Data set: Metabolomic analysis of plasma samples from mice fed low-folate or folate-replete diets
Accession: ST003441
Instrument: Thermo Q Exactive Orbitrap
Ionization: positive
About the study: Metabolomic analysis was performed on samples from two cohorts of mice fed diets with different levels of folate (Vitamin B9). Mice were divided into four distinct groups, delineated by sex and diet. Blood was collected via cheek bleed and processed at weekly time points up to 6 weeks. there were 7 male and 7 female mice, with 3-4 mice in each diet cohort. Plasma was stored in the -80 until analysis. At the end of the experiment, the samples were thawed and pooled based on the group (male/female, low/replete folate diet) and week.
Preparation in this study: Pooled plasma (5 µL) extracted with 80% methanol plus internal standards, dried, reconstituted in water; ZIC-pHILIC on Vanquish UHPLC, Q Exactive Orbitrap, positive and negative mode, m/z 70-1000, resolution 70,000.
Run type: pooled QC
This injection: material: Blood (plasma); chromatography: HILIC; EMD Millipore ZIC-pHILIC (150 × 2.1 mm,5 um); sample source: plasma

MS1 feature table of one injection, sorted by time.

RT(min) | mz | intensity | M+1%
12.96 | 776.429 | 1.3e5 | -
13.00 | 250.051 | 4.4e5 | -
13.00 | 235.080 | 2.0e5 | -
13.00 | 164.930 | 1.4e5 | -
13.00 | 853.368 | 1.1e5 | -
13.00 | 175.119 | 9.1e4 | -
13.04 | 142.948 | 1.6e5 | -
13.06 | 396.915 | 1.3e5 | -
13.06 | 164.067 | 1.2e5 | -
13.06 | 123.055 | 1.1e5 | -
13.06 | 304.899 | 8.1e4 | -
13.16 | 208.154 | 7.8e4 | -
13.18 | 220.925 | 1.4e5 | -
13.18 | 144.927 | 1.3e5 | -
13.24 | 128.953 | 5.0e5 | -
13.26 | 192.131 | 8.6e4 | -
13.43 | 308.091 | 2.1e5 | -
13.49 | 246.181 | 1.6e5 | -
13.51 | 130.081 | 1.9e5 | -
13.51 | 210.109 | 1.5e5 | -
13.51 | 293.218 | 1.1e5 | -
13.53 | 358.200 | 2.9e5 | -
13.53 | 331.165 | 1.3e5 | -
13.53 | 363.046 | 1.1e5 | -
13.53 | 185.069 | 1.0e5 | -
13.53 | 112.076 | 9.5e4 | -
13.53 | 147.121 | 9.4e4 | -
13.55 | 527.252 | 8.5e4 | -
13.55 | 353.147 | 7.8e4 | -
13.57 | 315.187 | 2.9e5 | -
13.57 | 102.091 | 9.7e4 | -
13.59 | 90.095 | 1.7e5 | -
13.59 | 101.107 | 1.2e5 | -
13.59 | 413.164 | 1.0e5 | -
13.59 | 226.086 | 8.3e4 | -
13.61 | 337.169 | 1.6e5 | -
13.61 | 147.159 | 1.5e5 | -
13.61 | 191.103 | 1.3e5 | -
13.63 | 147.118 | 2.2e5 | -
13.63 | 130.081 | 2.1e5 | -
13.63 | 154.124 | 1.6e5 | -
13.63 | 130.125 | 1.3e5 | -
13.63 | 147.105 | 1.3e5 | -
13.63 | 148.119 | 1.1e5 | -
13.63 | 130.105 | 9.5e4 | -
13.65 | 130.091 | 2.1e5 | -
13.65 | 130.090 | 1.7e5 | -
13.67 | 359.164 | 3.6e5 | -
13.67 | 148.110 | 2.9e5 | -
13.67 | 177.109 | 1.9e5 | -
13.67 | 207.051 | 1.3e5 | -
13.67 | 136.100 | 1.3e5 | -
13.67 | 251.135 | 9.7e4 | -
13.69 | 137.116 | 1.0e5 | -
13.69 | 402.164 | 9.6e4 | -
13.73 | 199.091 | 1.2e5 | -
13.79 | 209.075 | 1.3e5 | -
13.81 | 231.069 | 1.4e5 | -
13.91 | 975.278 | 2.8e5 | -
13.91 | 860.995 | 1.0e5 | -
13.93 | 975.207 | 3.0e5 | -
13.93 | 803.349 | 1.7e5 | -
13.93 | 758.605 | 9.5e4 | -
13.95 | 803.406 | 3.1e5 | -
13.95 | 975.419 | 2.7e5 | -
13.95 | 975.493 | 2.3e5 | -
13.95 | 853.682 | 1.7e5 | -
13.95 | 853.744 | 1.4e5 | -
13.97 | 910.260 | 3.4e5 | -
13.97 | 803.230 | 2.4e5 | -
13.97 | 803.642 | 1.1e5 | -
13.97 | 915.723 | 7.8e4 | -
13.99 | 853.493 | 4.8e5 | -
13.99 | 853.369 | 3.2e5 | -
13.99 | 910.128 | 3.0e5 | -
13.99 | 910.060 | 1.9e5 | -
13.99 | 981.204 | 1.5e5 | -
13.99 | 984.067 | 1.2e5 | -
13.99 | 858.492 | 8.6e4 | -
14.01 | 853.432 | 3.8e5 | -
14.01 | 853.556 | 3.4e5 | -
14.01 | 983.777 | 1.4e5 | -
14.01 | 858.366 | 1.2e5 | -
14.01 | 803.583 | 1.1e5 | -
14.01 | 930.797 | 1.1e5 | -
14.03 | 70.065 | 2.9e5 | -
14.03 | 803.288 | 2.5e5 | -
14.03 | 974.918 | 2.0e5 | -
14.03 | 803.466 | 2.0e5 | -
14.03 | 853.306 | 1.9e5 | -
14.03 | 803.114 | 1.3e5 | -
14.03 | 212.105 | 1.1e5 | -
14.03 | 384.221 | 8.7e4 | -
14.03 | 166.144 | 7.9e4 | -
14.05 | 910.259 | 3.8e5 | -
14.05 | 175.105 | 1.3e5 | -
14.07 | 910.394 | 3.5e5 | -
14.07 | 910.461 | 2.8e5 | -
14.07 | 930.667 | 1.0e5 | -
14.09 | 70.065 | 3.8e5 | -
14.09 | 910.329 | 3.2e5 | -
14.09 | 803.170 | 2.4e5 | -
14.09 | 975.063 | 2.3e5 | -
14.09 | 803.524 | 2.3e5 | -
14.09 | 167.104 | 2.0e5 | -
14.09 | 175.091 | 1.1e5 | -
14.09 | 175.137 | 1.1e5 | -
14.11 | 386.206 | 7.5e5 | 14
14.11 | 371.212 | 5.8e5 | 17
14.11 | 157.108 | 2.5e5 | -
14.11 | 975.350 | 2.4e5 | -
14.11 | 213.075 | 2.3e5 | -
14.11 | 349.230 | 2.1e5 | -
14.11 | 238.115 | 1.8e5 | -
14.11 | 185.135 | 1.2e5 | -
14.13 | 219.083 | 9.3e5 | -
14.13 | 184.130 | 2.4e5 | -
14.13 | 393.194 | 2.0e5 | -
14.13 | 138.105 | 1.7e5 | -
14.13 | 980.917 | 1.2e5 | -
14.13 | 396.214 | 1.1e5 | -
14.13 | 131.129 | 8.4e4 | -
14.13 | 391.052 | 7.8e4 | -
14.15 | 184.124 | 6.8e5 | -
14.15 | 116.071 | 5.6e5 | -
14.15 | 179.090 | 3.3e5 | -
14.15 | 910.193 | 3.1e5 | -
14.15 | 853.619 | 2.7e5 | -
14.15 | 381.220 | 1.8e5 | -
14.15 | 860.992 | 1.4e5 | -
14.15 | 180.074 | 1.3e5 | -
14.15 | 415.176 | 9.9e4 | -
14.15 | 317.059 | 8.2e4 | -
14.15 | 254.092 | 8.0e4 | -
14.17 | 219.109 | 1.4e5 | -
14.17 | 253.096 | 1.3e5 | -
14.19 | 175.111 | 5.8e5 | -
14.19 | 207.109 | 3.2e5 | -
14.19 | 910.662 | 1.5e5 | -
14.19 | 237.081 | 1.0e5 | -
14.21 | 931.496 | 1.1e5 | -
14.21 | 918.260 | 9.3e4 | -
14.21 | 241.065 | 8.3e4 | -
14.21 | 915.723 | 7.8e4 | -
14.23 | 175.179 | 2.8e5 | -
14.23 | 235.057 | 1.6e5 | -
14.23 | 229.091 | 1.3e5 | -
14.23 | 136.076 | 8.2e4 | -
14.25 | 185.120 | 7.8e4 | -
14.27 | 975.135 | 1.6e5 | -
14.27 | 844.847 | 9.4e4 | -
14.27 | 931.093 | 8.4e4 | -
14.29 | 877.662 | 8.5e4 | -
14.31 | 931.295 | 9.3e4 | -
14.33 | 975.423 | 1.2e5 | -
14.43 | 877.460 | 8.1e4 | -
14.54 | 130.086 | 7.9e5 | -
14.62 | 189.135 | 7.8e5 | 8
14.62 | 714.738 | 8.6e4 | -
14.66 | 212.084 | 1.0e5 | -
14.72 | 803.646 | 1.1e5 | -
14.74 | 910.257 | 8.3e4 | -
14.76 | 616.175 | 3.3e5 | 44
14.76 | 910.327 | 8.9e4 | -
14.88 | 141.051 | 8.1e4 | -
14.92 | 674.231 | 1.2e5 | -
14.94 | 839.241 | 9.8e4 | -
14.98 | 839.442 | 1.2e5 | -
14.98 | 839.642 | 9.8e4 | -
14.98 | 212.103 | 9.4e4 | -
15.00 | 220.925 | 9.1e4 | -
15.02 | 673.229 | 3.8e5 | -
15.08 | 142.948 | 1.1e5 | -
15.19 | 396.915 | 1.5e5 | -
15.21 | 138.055 | 2.4e5 | -
15.21 | 290.087 | 1.3e5 | -
15.25 | 391.960 | 1.2e5 | -
15.25 | 318.938 | 7.9e4 | -
15.35 | 173.154 | 1.5e5 | -
15.35 | 164.067 | 1.1e5 | -
15.49 | 322.910 | 8.6e4 | -
15.59 | 128.953 | 7.5e5 | -
15.63 | 86.060 | 1.3e5 | -
15.65 | 157.170 | 8.1e4 | -
15.73 | 306.852 | 1.1e5 | -
15.75 | 284.870 | 2.4e5 | -
15.75 | 212.177 | 1.1e5 | -
15.77 | 257.933 | 7.6e5 | -
15.77 | 262.888 | 5.0e5 | -
15.77 | 165.088 | 1.5e5 | -
15.77 | 212.081 | 9.3e4 | -
15.79 | 261.121 | 1.3e5 | -
15.79 | 308.091 | 8.2e4 | -
15.79 | 133.097 | 7.9e4 | -
15.83 | 337.899 | 2.3e5 | -
15.83 | 342.854 | 9.7e4 | -
15.87 | 274.932 | 1.3e5 | -
15.87 | 212.109 | 1.1e5 | -
15.90 | 212.103 | 2.2e5 | -
15.96 | 212.081 | 1.0e5 | -
